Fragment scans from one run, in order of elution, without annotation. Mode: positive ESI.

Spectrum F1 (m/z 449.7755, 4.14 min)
m/z (Th) | 112.0865 | 127.0867 | 142.0973 | 155.0848 | 156.0958 | 157.1087 | 169.1103 | 183.1490 | 186.1344 | 197.1044 | 214.1326 | 215.1311 | 217.1342 | 231.1726 | 294.1578 | 311.1852 | 413.2303 | 414.2379 | 430.2585 | 431.2612 | 441.2267 | 442.2334
int | 10 | 5 | 8 | 9 | 4 | 7 | 22 | 10 | 4 | 24 | 22 | 4 | 7 | 7 | 7 | 10 | 27 | 10 | 100 | 28 | 12 | 5

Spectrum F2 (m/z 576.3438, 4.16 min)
m/z (Th) | 127.0872 | 155.0826 | 183.1520 | 211.1453 | 217.1351 | 231.1726 | 254.1558 | 317.1964 | 331.1949 | 342.2061 | 342.7059 | 356.2025 | 356.7015 | 390.7317 | 391.2339 | 391.7327 | 404.7299 | 405.2290 | 405.7294 | 410.2492 | 447.2725 | 467.2747
int | 20 | 40 | 36 | 18 | 13 | 41 | 19 | 15 | 22 | 51 | 25 | 22 | 18 | 92 | 44 | 14 | 100 | 46 | 17 | 37 | 16 | 16

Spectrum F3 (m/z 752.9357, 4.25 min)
m/z (Th) | 183.1513 | 195.1159 | 211.1490 | 263.1426 | 264.1456 | 308.1990 | 360.1956 | 361.1990 | 409.2486 | 638.3541
int | 4 | 3 | 4 | 60 | 11 | 5 | 100 | 16 | 4 | 4

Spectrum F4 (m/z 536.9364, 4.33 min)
m/z (Th) | 120.0819 | 129.1017 | 136.0769 | 169.1336 | 197.1292 | 215.1219 | 217.1354 | 218.1378 | 226.1568 | 227.1576 | 240.1359 | 245.1299 | 247.1458 | 258.1469 | 263.1403 | 264.1440 | 326.1735 | 354.1599 | 355.2018 | 371.1922 | 389.1956 | 502.2701
int | 15 | 30 | 18 | 21 | 12 | 8 | 24 | 7 | 53 | 9 | 21 | 16 | 7 | 11 | 100 | 19 | 19 | 7 | 9 | 9 | 16 | 7

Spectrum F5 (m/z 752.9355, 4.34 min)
m/z (Th) | 195.1131 | 197.1295 | 211.1470 | 263.1411 | 264.1442 | 308.1998 | 360.1939 | 361.1961 | 409.2468 | 537.3043 | 638.3564
int | 5 | 4 | 6 | 62 | 9 | 5 | 100 | 24 | 3 | 3 | 4

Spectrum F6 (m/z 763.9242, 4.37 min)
m/z (Th) | 183.1500 | 195.1126 | 211.1452 | 263.1421 | 264.1418 | 308.2018 | 360.1941 | 361.1944 | 382.1752 | 707.4039 | 707.8977 | 708.3998
int | 16 | 5 | 22 | 51 | 9 | 6 | 100 | 20 | 7 | 16 | 17 | 13

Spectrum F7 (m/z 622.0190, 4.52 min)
m/z (Th) | 245.9366 | 267.9385 | 269.9421 | 287.9483 | 289.9434 | 290.9230 | 311.9507 | 329.9594 | 331.9562 | 333.9503 | 351.9592 | 393.9728 | 395.9669 | 413.9766 | 415.9756 | 455.9884 | 457.9841 | 475.9946 | 477.9868 | 540.0068 | 541.0121 | 558.0149
int | 10 | 8 | 10 | 8 | 18 | 9 | 8 | 6 | 18 | 10 | 15 | 33 | 9 | 31 | 16 | 28 | 14 | 27 | 39 | 100 | 7 | 32

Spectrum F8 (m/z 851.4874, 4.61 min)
m/z (Th) | 169.1339 | 183.1501 | 197.1285 | 211.1458 | 231.1725 | 310.2126 | 324.2292 | 338.1357 | 339.1387 | 409.2095 | 410.2174 | 437.2045 | 438.2076 | 441.3078 | 442.3111 | 461.2720 | 510.8056 | 517.8137 | 550.2878 | 551.2909 | 607.3107 | 711.3968
int | 57 | 24 | 16 | 37 | 56 | 9 | 16 | 60 | 11 | 59 | 15 | 100 | 22 | 31 | 8 | 11 | 10 | 8 | 23 | 9 | 11 | 7

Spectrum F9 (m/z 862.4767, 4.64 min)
m/z (Th) | 169.1335 | 183.1494 | 197.1288 | 211.1451 | 231.1727 | 338.1354 | 339.1395 | 409.2093 | 437.2045 | 438.2050 | 441.3068 | 500.2878 | 500.9568 | 550.2905 | 649.8194 | 650.3198 | 740.8903 | 741.9389 | 742.4518 | 754.8913 | 755.3896 | 812.9524
int | 88 | 37 | 30 | 44 | 71 | 79 | 17 | 68 | 100 | 26 | 27 | 38 | 17 | 27 | 38 | 26 | 29 | 18 | 24 | 22 | 23 | 19

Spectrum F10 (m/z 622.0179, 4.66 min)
m/z (Th) | 204.9761 | 267.9422 | 269.9379 | 274.9328 | 289.9443 | 290.9292 | 329.9596 | 331.9514 | 351.9602 | 373.9623 | 393.9742 | 413.9771 | 415.9731 | 455.9902 | 457.9827 | 475.9939 | 477.9882 | 540.0063 | 541.0106 | 558.0137
int | 10 | 12 | 15 | 10 | 20 | 9 | 11 | 17 | 18 | 10 | 35 | 26 | 17 | 19 | 11 | 27 | 38 | 100 | 21 | 34

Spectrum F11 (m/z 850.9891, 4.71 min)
m/z (Th) | 169.1349 | 183.1493 | 197.1298 | 211.1482 | 231.1734 | 232.1766 | 324.2325 | 338.1364 | 339.1396 | 367.2376 | 409.2112 | 410.2147 | 437.2054 | 438.2097 | 441.3087 | 442.3122 | 461.2739 | 517.8120 | 550.2898 | 607.3105 | 630.8434 | 711.4014
int | 55 | 20 | 14 | 26 | 55 | 7 | 21 | 51 | 9 | 10 | 62 | 15 | 100 | 18 | 36 | 9 | 11 | 8 | 22 | 9 | 7 | 7

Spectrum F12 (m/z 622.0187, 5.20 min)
m/z (Th) | 247.9303 | 269.9380 | 274.9362 | 287.9474 | 289.9472 | 309.9536 | 311.9526 | 331.9557 | 349.9605 | 351.9635 | 393.9731 | 411.9830 | 413.9781 | 415.9734 | 455.9913 | 475.9961 | 477.9885 | 478.9897 | 540.0059 | 541.0054 | 558.0188 | 559.0203
int | 11 | 14 | 10 | 13 | 19 | 10 | 13 | 32 | 8 | 9 | 37 | 11 | 25 | 23 | 23 | 21 | 48 | 10 | 100 | 9 | 27 | 10

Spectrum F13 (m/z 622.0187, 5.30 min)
m/z (Th) | 245.9418 | 269.9348 | 287.9482 | 289.9449 | 290.9332 | 331.9558 | 351.9652 | 393.9718 | 413.9773 | 415.9727 | 455.9914 | 457.9880 | 476.0018 | 477.9893 | 540.0074 | 541.0096 | 558.0178
int | 9 | 11 | 16 | 19 | 9 | 23 | 17 | 34 | 20 | 10 | 28 | 12 | 31 | 54 | 100 | 10 | 29

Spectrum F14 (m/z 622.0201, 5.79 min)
m/z (Th) | 267.9376 | 269.9348 | 289.9432 | 290.9298 | 291.9377 | 292.9254 | 309.9545 | 331.9554 | 351.9648 | 353.9560 | 373.9679 | 393.9729 | 413.9787 | 414.9668 | 415.9692 | 455.9856 | 475.9933 | 477.9898 | 540.0047 | 541.0073 | 558.0140 | 622.0291
int | 1 | 2 | 2 | 2 | 2 | 1 | 2 | 3 | 2 | 1 | 2 | 5 | 3 | 2 | 2 | 3 | 4 | 6 | 14 | 3 | 5 | 100

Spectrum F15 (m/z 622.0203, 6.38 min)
m/z (Th) | 212.9190 | 245.9385 | 267.9430 | 269.9347 | 289.9404 | 311.9500 | 329.9579 | 331.9565 | 349.9644 | 351.9566 | 352.9480 | 373.9661 | 393.9716 | 413.9724 | 415.9730 | 455.9879 | 475.9974 | 477.9842 | 540.0034 | 541.0089 | 558.0185 | 622.0288
int | 1 | 2 | 2 | 2 | 2 | 2 | 2 | 5 | 2 | 3 | 2 | 2 | 3 | 2 | 2 | 3 | 6 | 6 | 15 | 2 | 6 | 100

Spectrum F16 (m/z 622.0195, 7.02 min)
m/z (Th) | 245.9359 | 269.9350 | 289.9464 | 290.9326 | 292.9217 | 331.9584 | 351.9628 | 393.9719 | 413.9811 | 455.9975 | 475.9959 | 477.9921 | 478.9914 | 540.0071 | 541.0106 | 558.0227
int | 12 | 15 | 16 | 18 | 14 | 35 | 12 | 21 | 24 | 20 | 37 | 42 | 13 | 100 | 18 | 29

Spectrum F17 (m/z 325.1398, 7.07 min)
m/z (Th) | 105.0335 | 145.0299 | 152.0622 | 165.0729 | 166.0785 | 167.0872 | 168.0898 | 176.0631 | 177.0714 | 178.0794 | 179.0857 | 180.0909 | 194.0740 | 195.0811 | 196.0867 | 205.0693 | 206.0728 | 223.0780 | 224.0814 | 233.0625 | 234.0658
int | 4 | 3 | 11 | 12 | 11 | 100 | 14 | 13 | 46 | 59 | 48 | 5 | 16 | 96 | 20 | 81 | 14 | 81 | 18 | 30 | 9

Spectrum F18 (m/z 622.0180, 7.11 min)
m/z (Th) | 204.9699 | 245.9415 | 269.9377 | 287.9487 | 289.9454 | 290.9261 | 329.9600 | 331.9594 | 351.9628 | 393.9721 | 395.9694 | 413.9789 | 415.9704 | 455.9857 | 457.9798 | 475.9980 | 477.9870 | 478.9891 | 540.0049 | 558.0175
int | 9 | 11 | 10 | 12 | 14 | 12 | 10 | 16 | 12 | 25 | 9 | 20 | 26 | 22 | 11 | 22 | 40 | 11 | 100 | 44

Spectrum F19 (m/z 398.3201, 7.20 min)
m/z (Th) | 138.1302 | 144.0658 | 156.0671 | 184.1343 | 230.1412 | 352.3228 | 353.3265
int | 20 | 8 | 5 | 33 | 7 | 100 | 34

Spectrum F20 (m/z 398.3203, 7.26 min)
m/z (Th) | 138.1290 | 156.0674 | 166.1231 | 184.1332 | 212.1278 | 230.1383 | 352.3219 | 353.3238 | 354.3272
int | 9 | 5 | 6 | 19 | 5 | 7 | 100 | 25 | 5

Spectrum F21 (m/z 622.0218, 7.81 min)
m/z (Th) | 245.9338 | 248.9194 | 287.9517 | 291.9373 | 309.9567 | 329.9589 | 331.9526 | 351.9654 | 393.9738 | 413.9724 | 415.9715 | 455.9894 | 475.9992 | 477.9882 | 540.0054 | 540.9965 | 558.0181 | 622.0285
int | 2 | 2 | 2 | 3 | 2 | 2 | 4 | 3 | 5 | 3 | 2 | 4 | 3 | 8 | 15 | 3 | 5 | 100

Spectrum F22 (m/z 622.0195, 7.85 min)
m/z (Th) | 247.9349 | 267.9412 | 269.9410 | 287.9503 | 289.9439 | 311.9499 | 331.9560 | 351.9592 | 393.9726 | 413.9807 | 415.9724 | 455.9861 | 475.9978 | 477.9880 | 540.0101 | 541.0081 | 558.0212
int | 12 | 12 | 14 | 14 | 18 | 13 | 19 | 13 | 51 | 18 | 26 | 33 | 29 | 58 | 100 | 16 | 37

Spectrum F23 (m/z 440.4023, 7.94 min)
m/z (Th) | 102.0905 | 283.2650 | 284.2679 | 300.2900 | 301.2965 | 340.3231 | 341.3283 | 440.4086
int | 7 | 69 | 16 | 17 | 4 | 100 | 18 | 17

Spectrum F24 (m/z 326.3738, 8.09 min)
m/z (Th) | 119.0848 | 184.2092 | 186.2225 | 326.3778
int | 11 | 4 | 18 | 100

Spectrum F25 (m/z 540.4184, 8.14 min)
m/z (Th) | 102.0944 | 283.2657 | 284.2641 | 300.2923 | 340.3231 | 341.3297 | 366.3404
int | 4 | 41 | 4 | 5 | 100 | 21 | 5

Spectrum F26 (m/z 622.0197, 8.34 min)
m/z (Th) | 245.9379 | 247.9302 | 289.9425 | 309.9536 | 331.9550 | 351.9636 | 393.9724 | 413.9733 | 415.9722 | 455.9843 | 475.9925 | 477.9868 | 540.0076 | 541.0059 | 558.0222 | 619.4289
int | 10 | 12 | 12 | 9 | 15 | 10 | 37 | 29 | 21 | 26 | 26 | 53 | 100 | 19 | 24 | 13

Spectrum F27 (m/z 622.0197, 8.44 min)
m/z (Th) | 267.9416 | 269.9415 | 289.9407 | 331.9530 | 351.9598 | 373.9730 | 393.9688 | 395.9700 | 413.9769 | 415.9723 | 455.9861 | 475.9922 | 477.9854 | 540.0076 | 558.0234 | 559.0204
int | 10 | 9 | 17 | 14 | 17 | 9 | 23 | 11 | 19 | 12 | 18 | 22 | 38 | 100 | 24 | 9

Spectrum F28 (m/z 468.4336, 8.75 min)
m/z (Th) | 102.0894 | 311.2952 | 312.2986 | 328.3239 | 329.3237 | 368.3543 | 369.3564
int | 7 | 52 | 13 | 14 | 4 | 100 | 21

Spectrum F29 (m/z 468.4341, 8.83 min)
m/z (Th) | 102.0914 | 311.2961 | 312.2975 | 328.3231 | 329.3241 | 368.3545 | 369.3564
int | 7 | 56 | 10 | 17 | 4 | 100 | 24

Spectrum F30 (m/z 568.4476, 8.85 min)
m/z (Th) | 102.0902 | 123.1181 | 311.2952 | 312.2989 | 368.3545 | 369.3565 | 394.3704
int | 5 | 4 | 29 | 6 | 100 | 26 | 5

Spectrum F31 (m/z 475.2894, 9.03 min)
m/z (Th) | 251.0485 | 252.0520 | 307.1106 | 308.1156 | 363.1726 | 364.1736
int | 88 | 12 | 100 | 17 | 73 | 12

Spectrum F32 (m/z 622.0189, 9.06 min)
m/z (Th) | 311.9498 | 331.9496 | 351.9608 | 393.9731 | 413.9745 | 455.9890 | 475.9937 | 477.9869 | 540.0062 | 541.0087 | 558.0175
int | 22 | 29 | 45 | 42 | 46 | 32 | 39 | 55 | 100 | 22 | 57

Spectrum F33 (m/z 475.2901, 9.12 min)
m/z (Th) | 251.0482 | 252.0515 | 307.1107 | 308.1136 | 363.1734 | 364.1766
int | 83 | 10 | 100 | 17 | 68 | 16

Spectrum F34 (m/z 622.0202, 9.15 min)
m/z (Th) | 289.9412 | 331.9519 | 351.9604 | 393.9702 | 413.9795 | 455.9838 | 475.9933 | 477.9868 | 478.9780 | 540.0040 | 541.0017 | 558.0162 | 622.0281
int | 3 | 4 | 3 | 4 | 4 | 3 | 4 | 11 | 2 | 16 | 3 | 6 | 100

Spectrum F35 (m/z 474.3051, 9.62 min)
m/z (Th) | 250.0637 | 251.0547 | 306.1281 | 307.1208 | 362.1879 | 363.1885 | 364.1874 | 418.2516 | 419.2422
int | 26 | 4 | 60 | 11 | 100 | 23 | 4 | 9 | 5

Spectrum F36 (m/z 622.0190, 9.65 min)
m/z (Th) | 125.9878 | 269.9387 | 290.9307 | 329.9575 | 331.9583 | 351.9576 | 393.9706 | 413.9739 | 415.9697 | 455.9855 | 475.9944 | 477.9871 | 540.0047 | 558.0172
int | 14 | 18 | 15 | 14 | 22 | 15 | 21 | 18 | 15 | 28 | 24 | 44 | 100 | 41

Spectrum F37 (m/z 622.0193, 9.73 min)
m/z (Th) | 274.9380 | 331.9573 | 351.9651 | 363.2693 | 381.2802 | 393.9746 | 413.9781 | 415.9722 | 455.9835 | 475.9877 | 477.9883 | 540.0049 | 541.0063 | 558.0145 | 622.0286
int | 3 | 5 | 2 | 4 | 7 | 5 | 4 | 3 | 4 | 4 | 10 | 16 | 3 | 6 | 100

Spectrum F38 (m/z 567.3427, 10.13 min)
m/z (Th) | 142.0799 | 157.1008 | 209.1032 | 219.1734 | 220.1782 | 236.1201 | 251.1444 | 252.1477 | 307.2056 | 308.2055 | 363.2702 | 364.2742 | 511.2654 | 513.3724
int | 6 | 33 | 4 | 33 | 4 | 7 | 26 | 4 | 35 | 4 | 100 | 12 | 5 | 9

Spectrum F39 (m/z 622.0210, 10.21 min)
m/z (Th) | 269.9376 | 289.9468 | 331.9550 | 393.9749 | 413.9771 | 415.9734 | 455.9831 | 475.9922 | 477.9830 | 540.0089 | 541.0048 | 558.0205 | 620.4224 | 622.0283
int | 2 | 2 | 3 | 3 | 2 | 2 | 3 | 3 | 5 | 16 | 2 | 3 | 4 | 100

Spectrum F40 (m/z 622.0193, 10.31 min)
m/z (Th) | 219.1716 | 285.9517 | 289.9424 | 291.9444 | 323.2028 | 331.9558 | 351.9657 | 393.9695 | 413.9791 | 415.9775 | 455.9875 | 457.9805 | 475.9948 | 477.9894 | 478.9759 | 494.0028 | 540.0054 | 541.0053 | 558.0149 | 585.4264 | 586.4312 | 622.0285
int | 1 | 1 | 1 | 1 | 2 | 3 | 2 | 4 | 3 | 2 | 4 | 2 | 4 | 7 | 1 | 2 | 14 | 2 | 6 | 4 | 2 | 100

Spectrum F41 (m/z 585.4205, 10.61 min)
m/z (Th) | 163.1124 | 203.1493 | 219.1754 | 220.1774 | 233.1540 | 234.1043 | 249.1292 | 250.1294 | 293.1938 | 305.1922 | 306.1968 | 321.1832 | 323.2013 | 379.2660 | 399.2311 | 454.2869 | 455.2933 | 456.3098 | 511.3626 | 512.3623
int | 12 | 6 | 100 | 10 | 4 | 5 | 41 | 6 | 6 | 73 | 19 | 5 | 5 | 5 | 4 | 6 | 9 | 4 | 13 | 4

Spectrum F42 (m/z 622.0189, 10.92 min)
m/z (Th) | 269.9352 | 275.1201 | 289.9457 | 311.9493 | 331.9608 | 351.9612 | 393.9673 | 413.9771 | 415.9709 | 455.9892 | 475.9928 | 477.9911 | 540.0037 | 558.0178 | 581.3682
int | 12 | 15 | 20 | 11 | 22 | 15 | 22 | 19 | 13 | 24 | 25 | 27 | 100 | 29 | 14

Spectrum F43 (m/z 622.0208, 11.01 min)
m/z (Th) | 331.9521 | 351.9620 | 393.9714 | 449.2175 | 455.1917 | 455.9876 | 475.9913 | 477.9851 | 505.2859 | 511.2551 | 540.0040 | 558.0197 | 583.3338 | 622.0275
int | 5 | 3 | 5 | 4 | 5 | 3 | 5 | 7 | 3 | 3 | 19 | 7 | 3 | 100

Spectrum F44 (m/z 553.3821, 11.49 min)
m/z (Th) | 263.2011 | 312.1721 | 313.1822 | 314.1858 | 315.1807
int | 6 | 4 | 100 | 24 | 5

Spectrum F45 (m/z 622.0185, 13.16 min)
m/z (Th) | 331.9533 | 393.9781 | 413.9756 | 455.9874 | 477.9962 | 540.0079 | 558.0139
int | 47 | 41 | 53 | 46 | 59 | 100 | 75

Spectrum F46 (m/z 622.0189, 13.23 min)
m/z (Th) | 269.9447 | 289.9463 | 291.9358 | 309.9479 | 311.9540 | 331.9529 | 351.9619 | 393.9714 | 413.9746 | 455.9837 | 475.9938 | 477.9885 | 540.0095 | 558.0152
int | 12 | 14 | 15 | 15 | 13 | 24 | 19 | 33 | 21 | 15 | 39 | 46 | 100 | 35

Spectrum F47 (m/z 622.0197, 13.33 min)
m/z (Th) | 245.9358 | 269.9394 | 274.9309 | 289.9411 | 290.9308 | 291.9385 | 309.9579 | 329.9568 | 331.9539 | 349.9645 | 351.9635 | 393.9687 | 413.9729 | 415.9706 | 455.9878 | 457.9805 | 475.9975 | 477.9869 | 540.0074 | 541.0074 | 558.0164 | 622.0275
int | 2 | 2 | 2 | 2 | 1 | 2 | 1 | 2 | 3 | 1 | 2 | 4 | 2 | 2 | 4 | 1 | 3 | 9 | 15 | 2 | 6 | 100

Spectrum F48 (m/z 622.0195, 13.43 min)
m/z (Th) | 267.9427 | 269.9401 | 274.9332 | 287.9487 | 289.9438 | 290.9325 | 291.9402 | 309.9526 | 329.9581 | 331.9583 | 351.9646 | 393.9727 | 413.9780 | 415.9732 | 455.9861 | 457.9831 | 475.9950 | 477.9901 | 540.0067 | 541.0085 | 558.0182 | 622.0287
int | 1 | 1 | 1 | 1 | 2 | 1 | 2 | 1 | 1 | 3 | 2 | 5 | 3 | 2 | 3 | 1 | 4 | 7 | 17 | 2 | 4 | 100

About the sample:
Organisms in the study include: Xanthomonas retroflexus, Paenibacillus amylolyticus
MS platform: microTOF LC
Extract: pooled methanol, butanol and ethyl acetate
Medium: 50% tryptic soy agar
Time: 24 h
Project: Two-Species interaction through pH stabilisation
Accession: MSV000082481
